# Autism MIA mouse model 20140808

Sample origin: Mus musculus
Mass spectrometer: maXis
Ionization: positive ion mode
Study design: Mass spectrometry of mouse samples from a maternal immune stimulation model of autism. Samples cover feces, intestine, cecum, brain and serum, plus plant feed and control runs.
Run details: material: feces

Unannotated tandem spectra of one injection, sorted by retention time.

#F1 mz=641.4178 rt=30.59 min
strong (>30%): 55.937 127.080 181.079 397.230 421.184 440.741 466.350 475.117 619.340 623.407

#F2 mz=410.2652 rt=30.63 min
strong (>30%): 156.082 192.958 238.252 317.832 346.173 371.070 390.259 392.283 408.355 410.263

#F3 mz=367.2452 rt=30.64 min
strong (>30%): 184.005 227.088 238.035 306.175 314.145 319.148 329.685 346.702 347.176 365.226

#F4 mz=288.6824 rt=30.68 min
strong (>30%): 147.040 159.115 161.132 228.930 233.161 236.116 266.135 268.153 279.134 288.682

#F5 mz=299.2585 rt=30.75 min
strong (>30%): 107.020 238.054 240.134 246.175 248.157 258.177 272.147 288.146 288.682 289.685

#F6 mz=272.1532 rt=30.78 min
strong (>30%): 119.092 152.071 163.122 194.999 195.035 218.154 230.138 239.156 261.150 262.147

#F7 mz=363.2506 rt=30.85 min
strong (>30%): 109.104 172.955 228.055 292.073 294.319 320.372 354.716 360.250 361.221 363.247

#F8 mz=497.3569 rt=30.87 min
strong (>30%): 133.091 175.146 207.165 299.170 337.142 434.274 438.316 455.353 459.316 495.335

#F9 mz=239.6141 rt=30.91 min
strong (>30%): 136.931 152.115 154.093 156.885 161.961 195.116 198.951 210.123 210.965 230.114

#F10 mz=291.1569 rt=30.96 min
strong (>30%): 55.044 163.069 211.078 215.122 225.101 240.135 264.160 273.001 278.128 279.119

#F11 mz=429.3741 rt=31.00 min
strong (>30%): 131.085 135.077 154.954 165.092 311.289 344.219 359.133 415.247 427.326 429.370

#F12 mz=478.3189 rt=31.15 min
strong (>30%): 306.277
medium (5-30%): 147.114 191.109 307.283 334.286 425.837 441.339 449.234 460.305 476.328

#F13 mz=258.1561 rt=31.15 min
strong (>30%): 177.080 184.102 215.119 221.156 224.122 227.088 233.130 234.134 240.146 249.149

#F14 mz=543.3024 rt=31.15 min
strong (>30%): 156.140 184.101 187.149 189.167 216.216 461.275 497.285 498.491 507.491 541.311

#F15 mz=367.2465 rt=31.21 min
strong (>30%): 347.191 365.228 367.251
medium (5-30%): 165.030 294.101 312.712 327.044 333.149 349.774 357.158

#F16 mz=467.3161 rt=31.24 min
strong (>30%): 148.114 168.097 173.131 207.137 233.158 279.155 405.302 421.302 465.311 467.317

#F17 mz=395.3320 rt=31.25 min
strong (>30%): 172.974 183.134 233.000 292.035 351.211 353.170 353.203 377.761 379.332 393.255

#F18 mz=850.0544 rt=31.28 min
strong (>30%): 149.133 395.333 459.333 459.356 462.255 534.854 605.750 611.376 807.988 850.049

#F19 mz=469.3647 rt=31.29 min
strong (>30%): 163.152 214.119 315.048 337.210 372.282 377.317 461.224 467.276 467.321 467.358

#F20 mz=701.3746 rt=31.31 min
strong (>30%): 184.074 701.366
medium (5-30%): 309.141 351.252 370.209 478.133 506.311 509.152 515.841 520.345

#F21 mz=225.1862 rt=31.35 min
strong (>30%): 149.021 202.056 225.185
medium (5-30%): 123.114 163.936 184.113 186.109 186.978 187.109 193.044

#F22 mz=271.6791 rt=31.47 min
strong (>30%): 136.932 150.048 176.149 199.060 213.918 221.156 233.158 241.140 242.164 250.159

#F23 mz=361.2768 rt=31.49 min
strong (>30%): 138.020 173.101 173.161 278.142 295.190 350.652 359.168 359.209 359.345 361.273

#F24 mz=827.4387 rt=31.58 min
strong (>30%): 371.207 437.200 827.445
medium (5-30%): 155.008 169.047 471.189 618.853 675.366 685.501 709.150

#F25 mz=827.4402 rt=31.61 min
strong (>30%): 114.039 138.092 155.010 825.516 827.435
medium (5-30%): 201.091 261.140 370.182 675.857 725.275

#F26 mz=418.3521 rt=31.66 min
strong (>30%): 166.048 195.123 316.079 336.186 366.382 375.142 389.229 401.339 413.209 418.357

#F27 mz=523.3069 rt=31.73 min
strong (>30%): 125.000 138.099 174.092 184.072 385.274 427.206 450.652 508.284 515.336 521.341

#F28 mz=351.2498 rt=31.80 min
strong (>30%): 92.984 251.158 271.144 297.189 297.285 308.667 321.134 349.264 349.270 351.251

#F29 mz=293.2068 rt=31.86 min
strong (>30%): 293.203
medium (5-30%): 154.941 201.009 226.116 232.106 240.163 251.198 252.126 269.147 277.219

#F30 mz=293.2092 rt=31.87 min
strong (>30%): 238.146 240.106 277.070 293.206
medium (5-30%): 164.869 202.922 221.156 259.155 261.176 280.176

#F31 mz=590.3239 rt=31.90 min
strong (>30%): 103.849 146.111 259.123 381.706 450.272 490.024 531.254 532.295 558.566 590.323

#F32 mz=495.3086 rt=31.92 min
strong (>30%): 495.308
medium (5-30%): 103.065 105.069 335.163 337.259 338.193 436.207 473.201 492.237 493.373

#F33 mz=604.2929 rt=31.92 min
strong (>30%): 184.069 319.190 395.116 413.259 413.269 542.320 558.296 582.258 585.289 604.291

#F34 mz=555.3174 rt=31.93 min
strong (>30%): 170.152 353.214 377.151 457.328 473.338 509.961 553.290 553.323 555.314 555.324

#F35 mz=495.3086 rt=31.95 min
strong (>30%): 495.308
medium (5-30%): 119.838 183.956 210.965 372.858 391.712 468.685 474.198 485.685 492.263

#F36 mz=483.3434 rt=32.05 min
strong (>30%): 193.132 217.024 230.156 232.148 298.981 357.172 472.255 481.281 481.325 483.348

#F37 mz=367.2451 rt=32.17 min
strong (>30%): 365.228 367.245
medium (5-30%): 199.097 202.079 217.118 226.122 244.860 311.143 313.223 365.258

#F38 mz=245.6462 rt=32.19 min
strong (>30%): 178.094 194.153 197.104 216.129 219.071 225.135 227.080 230.938 234.139 237.141

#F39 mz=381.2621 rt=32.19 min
strong (>30%): 379.238 381.261
medium (5-30%): 111.976 133.065 133.105 171.064 361.087 362.699 363.239 379.076

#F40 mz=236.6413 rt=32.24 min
strong (>30%): 111.027 121.038 133.038 133.110 142.060 205.009 225.132 228.184 234.136 235.139

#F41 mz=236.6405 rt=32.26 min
strong (>30%): 165.078 167.036 185.136 204.107 207.116 209.043 216.123 225.134 226.136 234.138

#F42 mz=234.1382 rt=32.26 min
strong (>30%): 107.084 139.111 157.072 170.072 201.223 216.126 225.133 234.134
medium (5-30%): 181.079 232.054

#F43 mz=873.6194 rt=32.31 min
strong (>30%): 415.280 416.284
medium (5-30%): 357.278 433.288 478.288 479.299 481.327 484.270 484.351 873.617

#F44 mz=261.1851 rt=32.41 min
strong (>30%): 130.998 147.032 193.126 207.127 211.118 227.126 236.129 237.128 239.135 244.158

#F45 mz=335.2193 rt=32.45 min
strong (>30%): 110.105 332.329 335.218
medium (5-30%): 235.121 262.034 281.993 297.799 306.198 312.140 333.283

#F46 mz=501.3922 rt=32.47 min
strong (>30%): 357.269 499.337 501.389
medium (5-30%): 95.088 109.102 279.152 431.251 432.266 449.261 452.258

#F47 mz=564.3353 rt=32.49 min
strong (>30%): 146.060 166.097 289.695 357.287 367.208 369.189 395.220 523.293 549.337 562.376

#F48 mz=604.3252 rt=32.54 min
strong (>30%): 214.046 413.265 604.327
medium (5-30%): 215.045 233.058 355.270 357.274 414.264 461.703 561.311

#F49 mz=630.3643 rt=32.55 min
strong (>30%): 141.849 255.748 450.771 476.253 481.348 507.293 590.400 618.721 627.414 630.358

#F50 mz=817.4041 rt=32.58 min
strong (>30%): 184.070 199.022 337.225 339.254 361.036 362.035 437.199 650.943 814.405 815.503

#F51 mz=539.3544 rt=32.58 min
strong (>30%): 264.269 495.335 496.346 498.492 507.504 508.261 520.509 539.351
medium (5-30%): 482.348 497.354

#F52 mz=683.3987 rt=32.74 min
strong (>30%): 147.115 683.398
medium (5-30%): 179.139 293.130 359.182 464.291 469.817 497.212 639.421 681.293

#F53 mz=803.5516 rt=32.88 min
strong (>30%): 413.266 414.264
medium (5-30%): 209.141 318.311 439.328 542.313 567.777 572.905 581.893 608.824

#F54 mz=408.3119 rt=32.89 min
strong (>30%): 161.134 162.136 239.024 309.205 325.177 355.261 391.233 401.079 401.246 408.310

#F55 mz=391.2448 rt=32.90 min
strong (>30%): 380.264 391.246
medium (5-30%): 246.119 270.146 280.137 371.243 371.273 372.785 373.269 380.297

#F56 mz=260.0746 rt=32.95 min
strong (>30%): 175.048 188.029 203.046 216.045 221.162 228.160 230.028 245.047 251.170 260.073

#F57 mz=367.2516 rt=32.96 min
strong (>30%): 67.896 133.101 147.102 177.114 265.043 296.223 302.176 314.737 347.176 365.278

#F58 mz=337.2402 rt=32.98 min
strong (>30%): 167.072 216.137 225.134 234.152 246.166 289.147 302.163 306.171 325.158 325.661

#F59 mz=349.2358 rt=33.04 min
strong (>30%): 349.236
medium (5-30%): 177.164 225.080 233.149 258.048 277.914 285.147 311.125 347.219 347.277

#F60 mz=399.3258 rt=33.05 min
strong (>30%): 98.978 131.089 177.132 201.161 321.106 334.242 377.143 377.758 378.264 396.348

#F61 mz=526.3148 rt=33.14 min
strong (>30%): 153.026 251.139 312.182 339.284 340.300 341.303 471.340 493.830 508.310 524.270

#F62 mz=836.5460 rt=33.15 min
strong (>30%): 183.107 187.068 337.014 341.312 543.192 605.887 651.537 652.545 826.891 836.553

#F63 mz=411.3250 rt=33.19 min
strong (>30%): 145.098 203.186 228.969 281.179 326.734 378.775 399.185 409.246 409.336 411.328

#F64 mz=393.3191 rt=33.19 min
strong (>30%): 131.103 155.006 204.182 206.127 247.128 352.681 371.253 380.268 391.250 393.322

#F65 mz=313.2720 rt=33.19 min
strong (>30%): 160.059 203.103 270.167 288.178 289.175 290.176 290.718 299.208 301.672 302.189

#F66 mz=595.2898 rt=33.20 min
strong (>30%): 125.048 191.114 245.156 337.275 344.175 345.176 374.672 593.319 593.348 595.287

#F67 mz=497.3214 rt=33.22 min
strong (>30%): 175.148 457.330 475.792 485.305 486.315 486.815 487.336 495.309 495.321 497.327

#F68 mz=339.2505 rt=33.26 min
strong (>30%): 337.232 339.247
medium (5-30%): 195.113 209.123 210.065 231.137 244.126 253.165 315.171 316.670

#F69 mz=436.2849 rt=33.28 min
strong (>30%): 109.099 154.941 205.010 237.085 275.171 386.694 403.324 411.753 421.307 434.225

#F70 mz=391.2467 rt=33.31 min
strong (>30%): 391.246
medium (5-30%): 131.089 186.150 257.710 347.272 351.211 362.180 365.183 388.400 389.392

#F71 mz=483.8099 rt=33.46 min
strong (>30%): 440.269 467.208 481.322
medium (5-30%): 99.049 241.190 454.278 454.416 455.190 460.822 468.262

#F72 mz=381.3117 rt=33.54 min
strong (>30%): 222.127 231.169 255.233 259.145 323.068 343.061 361.061 363.285 379.234 379.292

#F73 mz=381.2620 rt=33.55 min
strong (>30%): 363.282 381.262
medium (5-30%): 175.106 186.133 200.147 277.158 298.957 300.151 308.137 357.233

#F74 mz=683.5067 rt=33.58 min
strong (>30%): 426.300 454.726 518.813 538.526 630.477 681.364 683.499
medium (5-30%): 104.107 358.207 447.264

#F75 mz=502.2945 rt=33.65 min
strong (>30%): 120.964 240.104 268.007 465.333 499.325 499.370 499.405 500.293 500.363 502.299

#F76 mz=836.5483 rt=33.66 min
strong (>30%): 395.045 651.532 652.524 836.548
medium (5-30%): 267.278 381.228 399.015 530.349 643.843 652.658

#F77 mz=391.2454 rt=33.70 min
strong (>30%): 104.107 155.008 182.021 187.024 219.135 222.913 354.212 359.065 372.738 391.244

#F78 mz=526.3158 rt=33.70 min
strong (>30%): 149.065 184.074 185.076 254.150 341.305 342.325 477.338 505.827 515.859 524.356

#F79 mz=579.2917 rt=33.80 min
strong (>30%): 52.914 219.175 219.212 298.307 299.310 576.494 577.507
medium (5-30%): 229.225 313.134 390.760

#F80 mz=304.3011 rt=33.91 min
strong (>30%): 119.088 139.012 191.968 192.194 225.110 251.205 252.169 281.153 281.303 304.300

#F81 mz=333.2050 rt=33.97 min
strong (>30%): 109.108 142.065 176.025 196.061 223.139 256.139 258.154 308.716 331.190 333.201

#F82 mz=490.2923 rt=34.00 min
strong (>30%): 165.094 184.070 326.152 415.225 433.236 487.279 487.378 488.381 490.299
medium (5-30%): 265.147

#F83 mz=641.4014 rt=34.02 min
strong (>30%): 103.054 152.115 265.127 406.298 495.387 540.304 597.338 618.240 639.384 641.397

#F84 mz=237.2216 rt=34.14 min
strong (>30%): 137.050 193.063 203.083 204.110 209.104 215.921 222.122 228.130 235.126 237.225

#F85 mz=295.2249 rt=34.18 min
strong (>30%): 211.058 244.114 248.160 253.162 265.146 278.229 285.689 286.142 293.194 295.221

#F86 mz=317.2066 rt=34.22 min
strong (>30%): 121.097 149.072 156.094 177.103 183.101 198.973 265.150 274.155 287.177 299.242

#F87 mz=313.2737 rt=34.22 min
strong (>30%): 195.129 226.119 244.164 259.173 267.158 288.176 299.187 299.693 300.185 308.196

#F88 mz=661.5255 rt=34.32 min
strong (>30%): 216.065 279.231 297.242 315.246 506.804 541.299 641.485 642.397 659.391 659.575

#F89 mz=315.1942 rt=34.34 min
strong (>30%): 256.139 265.147 277.219 278.223 294.686 295.246 299.264 303.173 303.680 315.190

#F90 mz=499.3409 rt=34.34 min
strong (>30%): 145.100 147.117 154.946 201.164 221.053 339.293 379.281 459.251 481.247 497.324

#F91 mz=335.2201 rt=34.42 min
strong (>30%): 335.217
medium (5-30%): 91.062 121.108 136.932 189.127 201.091 204.145 243.136 306.178 333.201

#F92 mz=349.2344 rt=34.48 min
strong (>30%): 161.130 229.143 257.161 268.169 293.331 317.233 333.207 339.358 347.213 349.236

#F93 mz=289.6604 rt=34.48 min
strong (>30%): 184.101 192.952 205.012 233.081 247.180 255.178 258.154 269.147 279.195 281.148

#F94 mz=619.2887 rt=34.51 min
strong (>30%): 228.989 277.088 369.191 418.771 443.349 458.277 619.284
medium (5-30%): 256.097 283.020 317.062

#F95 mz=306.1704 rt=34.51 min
strong (>30%): 171.022 212.249 232.145 245.162 283.158 295.160 304.299 304.335
medium (5-30%): 230.125 277.202

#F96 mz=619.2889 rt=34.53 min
strong (>30%): 215.066 283.011 357.052 382.712 471.296 492.152 522.337 559.204 617.411 619.287

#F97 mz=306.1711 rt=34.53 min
strong (>30%): 91.063 121.108 141.045 173.091 193.121 224.129 238.142 275.185 285.701 304.300

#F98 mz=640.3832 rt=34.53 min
strong (>30%): 134.062 152.069 161.132 240.092 300.086 377.711 485.807 524.803 638.406 640.388

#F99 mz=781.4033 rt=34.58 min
strong (>30%): 184.076 781.400
medium (5-30%): 207.179 263.085 315.232 374.226 393.326 398.118 541.826 767.470

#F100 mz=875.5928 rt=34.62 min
strong (>30%): 438.296
medium (5-30%): 184.076 266.285 420.285 421.286 439.296 485.267 536.522 544.337 875.583
